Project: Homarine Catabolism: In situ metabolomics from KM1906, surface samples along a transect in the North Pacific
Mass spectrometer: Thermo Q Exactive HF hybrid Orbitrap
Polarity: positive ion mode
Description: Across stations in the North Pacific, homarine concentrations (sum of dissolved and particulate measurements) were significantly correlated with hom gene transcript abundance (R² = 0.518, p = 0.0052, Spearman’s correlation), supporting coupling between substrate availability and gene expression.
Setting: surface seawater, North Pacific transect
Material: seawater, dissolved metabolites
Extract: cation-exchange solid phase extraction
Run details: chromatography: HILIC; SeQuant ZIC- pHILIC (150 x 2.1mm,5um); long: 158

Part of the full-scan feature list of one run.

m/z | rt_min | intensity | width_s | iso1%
125.083 | 1.66 | 2.1e4 | 5 | -
552.872 | 1.66 | 1.8e4 | 9 | -
221.138 | 1.67 | 8.0e4 | 8 | -
252.217 | 1.67 | 7.5e4 | 5 | -
155.070 | 1.67 | 5.0e4 | 8 | -
105.045 | 1.67 | 4.7e4 | 68 | -
271.202 | 1.67 | 4.0e4 | 9 | -
147.102 | 1.67 | 3.8e4 | 6 | -
129.091 | 1.67 | 3.0e4 | 15 | -
135.117 | 1.67 | 2.7e4 | 34 | -
193.122 | 1.67 | 2.6e4 | 11 | -
230.065 | 1.67 | 2.2e4 | 10 | -
263.042 | 1.67 | 1.9e4 | 26 | -
123.081 | 1.69 | 6.8e4 | 23 | -
250.051 | 1.69 | 5.8e4 | 13 | -
177.149 | 1.69 | 5.8e4 | 8 | -
237.091 | 1.69 | 5.1e4 | 5 | -
254.175 | 1.69 | 4.2e4 | 15 | -
113.060 | 1.69 | 3.2e4 | 17 | -
237.149 | 1.69 | 3.0e4 | 12 | -
157.170 | 1.69 | 2.9e4 | 53 | -
300.160 | 1.69 | 2.9e4 | 5 | -
260.186 | 1.69 | 2.3e4 | 13 | -
229.144 | 1.69 | 2.3e4 | 7 | -
208.170 | 1.69 | 2.0e4 | 14 | -
177.112 | 1.70 | 5.5e4 | 7 | -
274.201 | 1.70 | 5.3e4 | 18 | -
178.123 | 1.70 | 5.0e4 | 17 | -
354.099 | 1.70 | 4.8e4 | 17 | -
296.243 | 1.70 | 4.8e4 | 7 | -
233.079 | 1.70 | 4.3e4 | 7 | -
179.107 | 1.70 | 3.1e4 | 11 | -
84.058 | 1.70 | 3.0e4 | 6 | -
157.086 | 1.70 | 2.8e4 | 5 | -
187.097 | 1.70 | 2.4e4 | 7 | -
273.189 | 1.70 | 2.2e4 | 6 | -
121.065 | 1.70 | 1.6e4 | 7 | -
294.952 | 1.72 | 7.7e4 | 25 | -
145.122 | 1.72 | 6.5e4 | 7 | -
91.042 | 1.72 | 6.2e4 | 16 | -
183.138 | 1.72 | 5.7e4 | 9 | -
186.113 | 1.72 | 5.1e4 | 9 | -
362.170 | 1.72 | 5.1e4 | 8 | -
268.212 | 1.72 | 5.0e4 | 7 | -
199.170 | 1.72 | 4.6e4 | 13 | -
197.117 | 1.72 | 4.6e4 | 15 | -
227.164 | 1.72 | 3.9e4 | 22 | -
93.045 | 1.72 | 3.8e4 | 126 | -
186.185 | 1.72 | 3.5e4 | 18 | -
294.191 | 1.72 | 2.8e4 | 14 | -
199.049 | 1.72 | 2.5e4 | 43 | -
192.102 | 1.72 | 2.5e4 | 7 | -
475.298 | 1.72 | 2.5e4 | 24 | -
273.254 | 1.73 | 7.8e4 | 18 | -
249.160 | 1.73 | 6.3e4 | 6 | -
127.076 | 1.73 | 4.5e4 | 15 | -
142.004 | 1.73 | 4.1e4 | 15 | -
474.894 | 1.73 | 3.4e4 | 110 | -
99.045 | 1.73 | 3.3e4 | 15 | -
186.091 | 1.73 | 3.1e4 | 9 | -
215.164 | 1.73 | 3.1e4 | 13 | -
288.290 | 1.73 | 3.0e4 | 96 | -
227.468 | 1.73 | 2.9e4 | 13 | -
98.061 | 1.73 | 2.8e4 | 15 | -
243.207 | 1.73 | 2.7e4 | 40 | -
104.037 | 1.73 | 2.7e4 | 6 | -
135.081 | 1.73 | 2.7e4 | 32 | -
218.212 | 1.73 | 2.7e4 | 13 | -
709.515 | 1.73 | 2.7e4 | 15 | -
223.133 | 1.73 | 2.2e4 | 10 | -
97.065 | 1.75 | 7.3e4 | 29 | -
172.146 | 1.75 | 6.9e4 | 8 | -
131.107 | 1.75 | 6.1e4 | 15 | -
124.112 | 1.75 | 3.6e4 | 9 | -
71.069 | 1.75 | 2.3e4 | 10 | -
237.170 | 1.76 | 6.9e4 | 6 | -
145.134 | 1.76 | 4.7e4 | 7 | -
214.180 | 1.76 | 3.0e4 | 36 | -
244.155 | 1.76 | 3.0e4 | 16 | -
165.128 | 1.76 | 2.9e4 | 15 | -
251.164 | 1.76 | 2.7e4 | 11 | -
256.166 | 1.76 | 2.5e4 | 9 | -
218.139 | 1.78 | 7.3e4 | 7 | -
130.123 | 1.78 | 7.2e4 | 6 | -
149.096 | 1.78 | 5.5e4 | 30 | -
176.107 | 1.78 | 4.5e4 | 14 | -
135.096 | 1.78 | 4.4e4 | 13 | -
127.112 | 1.78 | 4.4e4 | 15 | -
247.111 | 1.78 | 3.9e4 | 8 | -
204.123 | 1.78 | 3.7e4 | 5 | -
318.028 | 1.78 | 3.2e4 | 23 | -
182.081 | 1.78 | 3.0e4 | 6 | -
169.134 | 1.78 | 2.7e4 | 18 | -
158.096 | 1.78 | 2.6e4 | 11 | -
84.058 | 1.78 | 2.6e4 | 4 | -
150.091 | 1.80 | 4.7e4 | 20 | -
146.118 | 1.80 | 3.6e4 | 13 | -
72.045 | 1.80 | 3.5e4 | 19 | -
290.196 | 1.80 | 3.1e4 | 25 | -
304.212 | 1.80 | 2.5e4 | 11 | -
217.191 | 1.81 | 6.3e4 | 9 | -
227.464 | 1.81 | 4.3e4 | 26 | -
147.080 | 1.81 | 4.1e4 | 29 | -
226.053 | 1.81 | 3.6e4 | 25 | -
133.101 | 1.81 | 3.4e4 | 34 | -
99.081 | 1.81 | 3.1e4 | 15 | -
286.213 | 1.81 | 3.1e4 | 43 | -
224.165 | 1.81 | 1.9e4 | 8 | -
432.281 | 1.83 | 7.8e4 | 10 | -
198.177 | 1.83 | 7.4e4 | 8 | -
141.091 | 1.83 | 7.0e4 | 13 | -
379.332 | 1.83 | 7.0e4 | 7 | 35
182.118 | 1.83 | 6.0e4 | 20 | -
139.112 | 1.83 | 6.0e4 | 31 | -
154.123 | 1.83 | 5.1e4 | 23 | -
242.223 | 1.83 | 4.6e4 | 11 | -
137.096 | 1.83 | 4.5e4 | 19 | -
179.091 | 1.83 | 4.2e4 | 5 | -
254.223 | 1.83 | 4.1e4 | 12 | -
286.157 | 1.83 | 3.9e4 | 10 | -
178.986 | 1.83 | 3.0e4 | 28 | -
353.936 | 1.83 | 2.6e4 | 24 | -
290.269 | 1.84 | 5.8e4 | 63 | -
223.154 | 1.84 | 4.6e4 | 11 | -
164.107 | 1.84 | 4.0e4 | 29 | -
300.170 | 1.84 | 4.0e4 | 10 | -
113.096 | 1.84 | 3.9e4 | 5 | -
229.191 | 1.84 | 3.8e4 | 9 | -
165.102 | 1.84 | 3.7e4 | 5 | -
212.128 | 1.84 | 3.5e4 | 11 | -
153.128 | 1.84 | 3.5e4 | 31 | -
229.200 | 1.84 | 3.2e4 | 12 | -
208.133 | 1.84 | 3.0e4 | 32 | -
288.113 | 1.84 | 2.9e4 | 25 | -
258.170 | 1.84 | 2.9e4 | 18 | -
198.128 | 1.84 | 2.8e4 | 41 | -
325.174 | 1.84 | 2.7e4 | 6 | -
278.903 | 1.84 | 2.3e4 | 5 | -
136.076 | 1.86 | 7.2e4 | 9 | -
133.084 | 1.86 | 4.7e4 | 8 | -
170.154 | 1.86 | 4.4e4 | 19 | -
243.055 | 1.86 | 3.6e4 | 123 | -
268.180 | 1.86 | 3.5e4 | 5 | -
218.175 | 1.86 | 3.4e4 | 12 | -
166.123 | 1.86 | 3.4e4 | 20 | -
536.166 | 1.86 | 3.0e4 | 128 | -
138.055 | 1.86 | 2.7e4 | 16 | -
110.097 | 1.86 | 2.2e4 | 6 | -
312.229 | 1.86 | 2.2e4 | 10 | -
476.306 | 1.86 | 1.9e4 | 8 | -
139.075 | 1.87 | 7.8e4 | 10 | -
346.175 | 1.87 | 6.0e4 | 10 | -
172.076 | 1.87 | 6.0e4 | 7 | -
93.070 | 1.87 | 4.4e4 | 37 | -
324.167 | 1.87 | 4.3e4 | 11 | -
314.181 | 1.87 | 4.3e4 | 5 | -
183.524 | 1.87 | 3.9e4 | 5 | -
184.819 | 1.87 | 3.6e4 | 8 | -
284.175 | 1.87 | 3.3e4 | 12 | -
262.144 | 1.87 | 3.2e4 | 39 | -
235.081 | 1.87 | 3.1e4 | 53 | -
332.186 | 1.87 | 2.8e4 | 16 | -
314.148 | 1.87 | 2.6e4 | 10 | -
174.149 | 1.87 | 2.5e4 | 27 | -
273.147 | 1.87 | 2.1e4 | 5 | -
348.248 | 1.89 | 7.8e4 | 9 | -
327.202 | 1.89 | 4.1e4 | 6 | -
81.071 | 1.89 | 2.9e4 | 44 | -
303.191 | 1.89 | 2.9e4 | 9 | -
162.091 | 1.90 | 7.3e4 | 14 | -
302.185 | 1.90 | 5.1e4 | 11 | -
298.157 | 1.92 | 5.9e4 | 14 | -
150.113 | 1.92 | 3.1e4 | 4 | -
299.162 | 1.92 | 3.0e4 | 15 | -
324.217 | 1.92 | 2.7e4 | 22 | -
267.180 | 1.92 | 2.3e4 | 4 | -
232.191 | 1.92 | 2.2e4 | 6 | -
255.075 | 1.92 | 2.1e4 | 11 | -
285.181 | 1.92 | 1.8e4 | 6 | -
125.060 | 1.93 | 5.6e4 | 8 | -
195.092 | 1.93 | 5.0e4 | 14 | -
345.232 | 1.93 | 4.0e4 | 7 | -
111.117 | 1.93 | 3.3e4 | 5 | -
196.155 | 1.95 | 5.7e4 | 4 | -
133.086 | 1.95 | 4.0e4 | 7 | -
229.155 | 1.95 | 2.7e4 | 6 | -
285.147 | 1.95 | 2.3e4 | 8 | -
212.033 | 1.95 | 1.8e4 | 8 | -
154.086 | 1.96 | 7.8e4 | 10 | -
121.101 | 1.96 | 6.0e4 | 33 | -
152.107 | 1.96 | 3.9e4 | 19 | -
106.066 | 1.96 | 3.8e4 | 31 | -
168.066 | 1.96 | 3.3e4 | 7 | -
108.045 | 1.96 | 2.6e4 | 13 | -
211.087 | 1.96 | 2.5e4 | 16 | -
208.170 | 1.96 | 2.3e4 | 16 | -
137.071 | 1.96 | 2.2e4 | 6 | -
246.243 | 1.96 | 2.2e4 | 22 | -
148.076 | 1.98 | 7.7e4 | 9 | -
85.065 | 1.98 | 4.7e4 | 9 | -
